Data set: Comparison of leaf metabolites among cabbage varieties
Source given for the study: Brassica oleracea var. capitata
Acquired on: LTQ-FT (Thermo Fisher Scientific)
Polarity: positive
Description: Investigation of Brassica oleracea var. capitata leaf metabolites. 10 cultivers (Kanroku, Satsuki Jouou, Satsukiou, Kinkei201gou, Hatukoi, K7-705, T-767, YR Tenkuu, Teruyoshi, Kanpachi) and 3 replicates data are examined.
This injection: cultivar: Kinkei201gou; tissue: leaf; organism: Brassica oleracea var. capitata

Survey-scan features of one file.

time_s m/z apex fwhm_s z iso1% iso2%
977 269.813 8.3e3 32 - - -
979 266.232 4.2e4 120 - - -
979 1120.727 3.2e4 106 - - -
986 818.412 2.0e4 159 2 83 -
986 610.274 1.2e4 26 - - -
988 391.284 9.9e3 34 - - -
990 376.042 3.3e4 212 - - -
990 381.035 2.2e4 19 - - -
990 382.029 1.6e4 33 - - -
992 308.000 1.3e4 100 - - -
993 963.376 4.5e4 14 1 72 -
993 709.197 4.1e4 10 - - -
993 987.461 2.9e4 14 2 117 -
993 355.088 1.6e4 10 - - -
993 425.065 1.5e4 17 - - -
993 496.053 1.1e4 14 - - -
993 355.114 8.2e3 12 - - -
996 1080.319 3.3e4 10 1 50 -
996 733.155 2.5e4 14 - - -
996 372.125 2.2e4 14 - - -
996 1087.251 2.0e4 12 - - -
996 372.120 1.7e4 12 - - -
996 294.263 1.0e4 12 - - -
998 266.230 1.2e4 15 - - -
998 355.085 1.0e4 12 - - -
998 732.270 8.2e3 6 - - -
1002 378.039 3.2e4 28 - - -
1005 236.184 4.9e4 11 - - -
1005 249.206 1.7e4 17 - - -
1005 551.852 1.1e4 22 - - -
1005 324.207 9.6e3 38 - - -
1007 1120.727 2.6e4 31 1 35 -
1007 224.185 1.7e4 9 - - -
1007 1139.651 1.1e4 17 - - -
1013 469.353 3.7e4 15 - - -
1013 470.356 2.1e4 21 - - -
1013 381.035 1.7e4 14 - - -
1015 236.184 4.8e4 27 - - -
1015 1146.753 1.6e4 22 1 103 -
1015 1118.645 1.2e4 26 - - -
1015 391.283 1.0e4 11 - - -
1017 294.264 1.5e4 15 - - -
1017 610.296 9.5e3 13 - - -
1017 540.604 8.6e3 13 - - -
1019 300.201 5.0e4 7 - - -
1019 541.282 9.0e3 13 - - -
1021 300.200 1.1e4 11 - - -
1025 246.122 4.4e4 12 - - -
1025 483.131 1.0e4 26 - - -
1025 391.284 9.7e3 16 - - -
1027 670.155 3.9e4 10 - - -
1027 857.202 3.7e4 7 - - -
1027 544.014 3.2e4 20 - - -
1027 483.106 2.7e4 12 - - -
1027 381.035 2.1e4 18 - - -
1027 498.168 1.8e4 9 - - -
1027 931.128 1.3e4 11 - - -
1027 653.105 9.9e3 9 - - -
1027 223.530 9.8e3 24 - - -
1029 466.107 3.1e4 20 1 44 -
1029 1035.447 1.5e4 20 - - -
1029 198.185 1.4e4 13 - - -
1029 466.069 9.5e3 11 - - -
1031 1265.233 3.4e4 7 1 79 -
1031 817.193 2.6e4 10 - - -
1031 1101.617 2.4e4 12 1 61 -
1031 1282.260 2.1e4 9 - - -
1031 449.054 2.0e4 14 - - -
1031 914.135 1.9e4 9 - - -
1031 931.161 1.6e4 11 - - -
1031 512.064 1.2e4 10 - - -
1031 223.528 1.1e4 26 - - -
1031 817.212 1.0e4 11 - - -
1032 897.130 6.0e4 10 1 34 -
1032 1057.342 5.7e4 14 1 44 -
1032 249.206 3.0e4 16 - - -
1032 834.182 1.6e4 11 - - -
1034 1034.444 3.3e4 22 2 111 -
1034 555.053 3.1e4 20 - - -
1034 324.207 1.1e4 39 - - -
1037 382.029 2.0e4 44 - - -
1041 266.232 4.1e4 80 - - -
1041 381.035 2.5e4 8 - - -
1041 551.351 1.8e4 13 - - -
1043 1141.323 2.7e4 6 1 67 -
1045 224.186 1.4e4 17 - - -
1047 834.408 7.7e3 15 - - -
1050 294.264 9.9e3 13 - - -
1052 536.197 3.2e4 11 - - -
1052 420.150 3.1e4 11 - - -
1052 549.181 2.3e4 11 - - -
1052 571.162 1.0e4 9 - - -
1052 309.997 9.5e3 26 - - -
1054 566.187 3.7e4 11 - - -
1054 351.165 2.1e4 6 - - -
1054 382.029 1.9e4 15 - - -
1054 566.226 1.2e4 13 - - -
1056 469.339 7.6e3 45 - - -
1058 376.042 3.6e4 21 - - -
1058 1121.730 1.0e4 38 - - -
